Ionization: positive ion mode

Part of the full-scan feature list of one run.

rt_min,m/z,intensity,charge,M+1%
4.70,169.980,1.0e1,-,-
4.72,156.962,7.1e0,-,-
4.74,102.018,9.6e0,-,-
4.74,128.952,4.4e1,-,-
4.75,112.018,1.8e1,-,-
4.79,802.224,1.3e1,-,-
4.79,114.971,1.2e1,-,-
4.79,143.963,8.1e0,-,-
4.79,117.939,8.1e0,-,-
4.80,110.018,1.7e1,-,-
4.80,169.985,1.3e1,-,-
4.82,130.969,5.4e1,-,-
4.82,758.361,1.7e1,-,-
4.84,375.017,3.0e1,-,-
4.84,624.287,1.5e1,-,-
4.85,855.155,4.8e1,-,-
4.85,186.959,2.9e1,-,-
4.85,856.138,1.5e1,-,-
4.85,795.148,5.1e1,-,-
4.85,823.196,3.4e1,-,-
4.86,177.058,5.4e1,-,-
4.86,1594.353,2.6e1,-,-
4.86,764.200,1.4e1,-,-
4.86,182.983,1.3e1,-,-
4.86,211.137,1.1e1,-,-
4.86,159.968,8.1e0,-,-
4.88,826.137,3.9e1,-,-
4.88,648.090,3.5e1,-,-
4.88,649.090,2.5e1,-,-
4.88,798.682,2.0e1,-,-
4.88,783.173,2.0e1,-,-
4.88,797.151,1.5e1,-,-
4.89,793.206,5.3e1,-,-
4.89,413.075,2.7e1,-,-
4.90,595.175,4.0e1,-,-
4.91,385.136,4.1e1,-,-
4.91,509.136,3.1e1,-,-
4.92,128.955,4.6e1,-,-
4.92,463.131,2.7e1,-,-
4.92,596.295,8.1e0,-,-
4.93,207.075,2.4e1,-,-
4.94,158.003,1.6e1,-,-
4.95,186.962,3.4e1,-,-
4.95,171.996,1.0e1,-,-
4.96,581.174,2.0e1,-,-
4.96,355.126,2.7e1,-,-
4.96,331.162,1.5e1,-,-
4.96,117.955,7.9e0,-,-
4.97,182.974,9.9e0,-,-
4.98,595.177,3.6e1,-,-
4.98,154.999,1.9e1,-,-
4.98,130.014,8.1e0,-,-
4.99,671.194,5.0e1,-,-
4.99,112.020,2.6e1,-,-
5.00,102.094,2.0e1,-,-
5.01,142.963,1.1e1,-,-
5.02,100.510,1.7e1,-,-
5.03,438.103,2.8e1,-,-
5.04,569.321,2.4e1,-,-
5.05,111.981,2.3e1,-,-
5.06,610.186,2.3e1,-,-
5.07,128.953,5.1e1,-,-
5.07,112.016,1.9e1,-,-
5.09,509.138,3.2e1,-,-
5.09,114.974,1.6e1,-,-
5.09,112.963,1.1e1,-,-
5.10,579.179,4.1e1,-,-
5.11,158.009,1.5e1,-,-
5.12,626.191,4.2e1,-,-
5.12,744.235,1.6e1,-,-
5.12,159.965,1.4e1,-,-
5.12,177.054,9.1e0,-,-
5.13,552.274,1.2e1,-,-
5.14,787.215,2.8e1,-,-
5.14,788.208,1.6e1,-,-
5.15,186.958,4.2e1,-,-
5.15,802.229,3.5e1,-,-
5.15,110.020,1.7e1,-,-
5.15,117.938,1.2e1,-,-
5.17,639.202,2.8e1,-,-
5.17,182.983,2.7e1,-,-
5.18,158.006,1.3e1,-,-
5.19,154.991,1.9e1,-,-
5.19,434.113,7.1e0,-,-
5.22,128.953,4.5e1,-,-
5.22,112.957,9.1e0,-,-
5.23,114.971,1.0e1,-,-
5.24,123.049,1.7e1,-,-
5.24,155.002,1.6e1,-,-
5.25,263.976,2.3e1,-,-
5.25,102.013,1.1e1,-,-
5.25,142.963,7.2e0,-,-
5.26,891.196,3.7e1,-,-
5.26,149.023,1.1e1,-,-
5.27,149.028,1.4e1,-,-
5.27,169.976,9.5e0,-,-
5.29,522.248,2.7e1,-,-
5.29,509.145,1.8e1,-,-
5.31,591.091,1.4e1,-,-
5.32,469.046,2.1e1,-,-
